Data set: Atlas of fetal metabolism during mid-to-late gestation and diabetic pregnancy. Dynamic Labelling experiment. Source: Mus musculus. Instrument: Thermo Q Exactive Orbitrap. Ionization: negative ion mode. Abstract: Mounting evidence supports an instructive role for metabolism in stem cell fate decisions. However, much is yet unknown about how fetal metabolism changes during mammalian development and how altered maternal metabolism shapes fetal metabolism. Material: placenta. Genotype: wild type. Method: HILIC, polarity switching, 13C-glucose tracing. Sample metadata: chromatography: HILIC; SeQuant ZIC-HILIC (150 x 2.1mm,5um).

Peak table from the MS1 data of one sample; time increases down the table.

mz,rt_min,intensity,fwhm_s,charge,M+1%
656.751,16.44,7.9e3,17,-,-
498.798,16.50,3.0e4,214,-,-
628.768,16.50,2.7e4,31,-,-
605.884,16.50,1.7e4,48,-,-
404.838,16.50,1.6e4,105,-,-
210.080,16.50,1.5e4,88,-,-
384.858,16.50,1.4e4,105,-,-
490.821,16.50,1.4e4,27,-,-
840.698,16.50,1.4e4,17,-,-
74.995,16.50,1.2e4,95,-,-
734.734,16.50,1.2e4,24,-,-
407.841,16.50,1.2e4,31,-,-
505.826,16.50,1.2e4,17,-,-
856.673,16.50,1.1e4,14,-,-
596.786,16.50,1.1e4,34,-,-
598.757,16.50,9.5e3,31,-,-
206.949,16.55,2.0e5,155,-,-
277.924,16.55,1.9e5,105,1,4
237.931,16.55,1.1e5,102,-,-
321.011,16.55,3.3e4,218,-,-
546.823,16.55,2.3e4,55,-,-
408.854,16.55,2.2e4,27,-,-
372.892,16.55,2.1e4,72,-,-
145.982,16.55,2.0e4,145,-,-
367.881,16.55,1.8e4,38,-,-
539.912,16.55,1.8e4,61,-,-
556.793,16.55,1.8e4,51,-,-
488.828,16.55,1.7e4,75,-,-
396.851,16.55,1.6e4,115,-,-
359.890,16.55,1.6e4,105,-,-
383.888,16.55,1.5e4,55,-,-
422.856,16.55,1.4e4,118,-,-
570.776,16.55,1.4e4,82,-,-
543.789,16.55,1.2e4,58,-,-
312.914,16.61,1.4e5,125,-,-
440.859,16.61,1.1e5,58,-,-
171.959,16.61,1.0e5,148,-,-
343.895,16.61,8.5e4,72,-,-
184.967,16.61,6.1e4,228,-,-
506.830,16.61,4.5e4,55,-,-
96.987,16.61,3.1e4,221,-,-
306.921,16.61,2.9e4,161,-,-
240.949,16.61,2.9e4,231,-,-
612.795,16.61,2.6e4,44,-,-
604.764,16.61,2.4e4,125,-,-
253.926,16.61,2.0e4,92,-,-
449.859,16.61,1.7e4,51,-,-
340.908,16.61,1.7e4,174,-,-
436.842,16.61,1.5e4,75,-,-
466.967,16.61,1.4e4,88,-,-
449.834,16.61,1.3e4,85,-,-
280.942,16.61,1.3e4,112,-,-
348.882,16.61,9.9e3,142,-,-
256.925,16.61,9.1e3,85,-,-
246.942,16.61,8.5e3,44,-,-
297.152,16.61,7.7e3,41,-,-
268.924,16.66,1.8e5,115,1,5
266.929,16.66,4.4e4,224,-,-
224.915,16.66,3.2e4,168,-,-
589.910,16.66,2.6e4,95,-,-
347.885,16.66,2.5e4,55,-,-
311.168,16.66,1.7e4,204,-,-
202.952,16.66,1.7e4,119,-,-
180.960,16.66,1.6e4,115,-,-
370.871,16.66,1.6e4,95,-,-
174.961,16.66,1.3e4,227,-,-
366.887,16.66,1.2e4,118,-,-
477.818,16.66,1.1e4,151,-,-
662.757,16.66,1.0e4,41,-,-
448.836,16.73,2.6e4,158,-,-
434.853,16.73,2.4e4,68,-,-
304.900,16.73,1.8e4,105,-,-
293.919,16.73,1.6e4,102,-,-
610.768,16.73,8.4e3,24,-,-
71.012,16.73,7.9e3,44,-,-
286.924,16.78,3.3e4,99,-,-
361.003,16.78,1.8e4,155,-,-
211.952,16.78,1.7e4,122,-,-
264.908,16.78,1.7e4,151,-,-
368.882,16.78,1.6e4,98,-,-
426.975,16.78,1.6e4,145,-,-
540.818,16.78,1.4e4,61,-,-
336.898,16.78,1.4e4,359,-,-
474.847,16.78,1.3e4,58,-,-
130.050,16.78,1.0e4,88,-,-
378.985,16.78,9.4e3,51,-,-
438.864,16.78,9.2e3,81,-,-
108.044,16.78,8.2e3,28,-,-
221.081,16.78,7.4e3,31,-,-
209.090,16.84,1.9e4,333,-,-
629.902,16.84,1.4e4,102,-,-
670.736,16.84,1.4e4,112,-,-
432.826,16.84,1.0e4,34,-,-
523.938,16.90,2.6e4,125,-,-
272.921,16.90,1.7e4,95,-,-
132.922,16.90,8.9e3,68,-,-
417.974,16.95,5.8e4,161,-,-
233.923,16.95,1.7e4,244,-,-
134.035,16.95,8.9e3,45,-,-
118.941,16.95,8.3e3,27,-,-
136.050,16.95,7.5e3,45,-,-
166.956,17.01,2.7e4,171,-,-
406.880,17.01,1.6e4,115,-,-
363.866,17.01,1.6e4,155,-,-
118.950,17.01,1.1e4,128,-,-
548.795,17.01,1.1e4,95,-,-
238.928,17.01,9.7e3,68,-,-
158.907,17.07,2.7e4,58,-,-
157.908,17.07,1.9e4,58,-,-
282.911,17.07,1.7e4,155,-,-
588.788,17.07,1.5e4,115,-,-
163.962,17.07,1.1e4,72,-,-
151.075,17.07,7.5e3,24,-,-
114.957,17.07,7.4e3,31,-,-
156.907,17.12,8.9e4,51,-,-
261.068,17.12,8.6e3,48,-,-
377.982,17.18,8.3e4,218,-,-
382.864,17.18,4.7e4,224,-,-
160.909,17.18,3.0e4,58,-,-
692.718,17.18,1.0e4,62,-,-
125.059,17.18,8.7e3,88,-,-
483.946,17.24,4.0e4,158,-,-
286.890,17.24,9.8e3,54,-,-
417.179,17.24,8.3e3,20,-,-
522.816,17.29,1.3e4,110,-,-
166.047,17.29,1.1e4,88,-,-
558.764,17.29,1.1e4,78,-,-
352.003,17.29,1.0e4,112,-,-
133.013,17.29,1.0e4,27,-,-
103.039,17.29,9.1e3,122,-,-
343.870,17.35,2.7e4,148,-,-
208.934,17.41,1.3e4,65,-,-
160.891,17.46,1.6e4,144,-,-
323.873,17.46,1.4e4,148,-,-
429.837,17.46,1.2e4,58,-,-
246.897,17.46,9.6e3,61,-,-
255.039,17.46,9.3e3,190,-,-
97.028,17.46,8.8e3,44,-,-
319.898,17.52,1.1e4,160,-,-
116.070,17.52,9.0e3,95,-,-
321.894,17.52,8.3e3,31,-,-
312.011,17.58,1.0e5,306,-,-
162.892,17.58,2.0e4,154,-,-
442.831,17.58,1.8e4,240,-,-
340.867,17.58,9.6e3,37,-,-
141.054,17.58,9.0e3,247,-,-
146.986,17.58,8.6e3,61,-,-
163.112,17.58,8.2e3,37,-,-
134.893,17.63,3.7e4,58,-,-
582.783,17.63,1.9e4,158,-,-
325.893,17.63,1.6e4,296,-,-
136.890,17.63,1.4e4,44,-,-
184.108,17.63,8.6e3,53,-,-
196.909,17.69,2.7e4,136,-,-
385.860,17.69,2.4e4,289,-,-
360.887,17.69,2.2e4,227,-,-
460.843,17.69,2.1e4,260,-,-
159.893,17.69,1.3e4,154,-,-
358.880,17.69,1.0e4,70,-,-
355.877,17.75,2.7e4,385,-,-
274.880,17.75,2.2e4,150,-,-
116.923,17.75,1.4e4,68,-,-
198.936,17.75,1.1e4,138,-,-
240.870,17.80,4.6e4,243,-,-
426.857,17.80,1.3e4,224,-,-
158.943,17.80,1.3e4,187,-,-
420.854,17.80,1.1e4,147,-,-
380.861,17.80,1.0e4,63,-,-
264.160,17.80,9.2e3,67,-,-
144.065,17.80,7.9e3,30,-,-
482.823,17.86,4.3e4,164,-,-
156.920,17.86,1.7e4,213,-,-
296.908,17.86,1.5e4,382,-,-
425.852,17.86,1.3e4,161,-,-
564.771,17.86,1.1e4,105,-,-
99.008,17.86,9.3e3,114,-,-
313.014,17.86,7.8e3,54,-,-
114.933,17.91,1.2e5,229,-,-
118.926,17.91,6.1e4,147,-,-
99.924,17.91,5.6e4,242,-,-
273.883,17.91,5.2e4,143,-,-
176.894,17.91,3.2e4,156,-,-
216.934,17.91,2.5e4,388,-,-
116.931,17.91,1.3e4,143,-,-
325.184,17.91,1.0e4,187,-,-
221.117,17.91,8.9e3,30,-,-
293.890,17.91,8.5e3,30,-,-
233.936,17.91,7.9e3,27,-,-
192.910,17.97,9.7e4,160,-,-
196.902,17.97,8.0e4,150,-,-
238.869,17.97,3.6e4,173,-,-
437.825,17.97,1.6e4,362,-,-
194.914,17.97,1.5e4,126,-,-
156.894,17.97,1.2e4,143,-,-
161.893,17.97,9.2e3,37,-,-
125.023,17.97,7.8e3,96,-,-
234.871,18.03,3.0e4,236,-,-
178.902,18.03,2.9e4,143,-,-
239.871,18.03,2.2e4,143,-,-
118.931,18.03,1.9e4,245,-,-
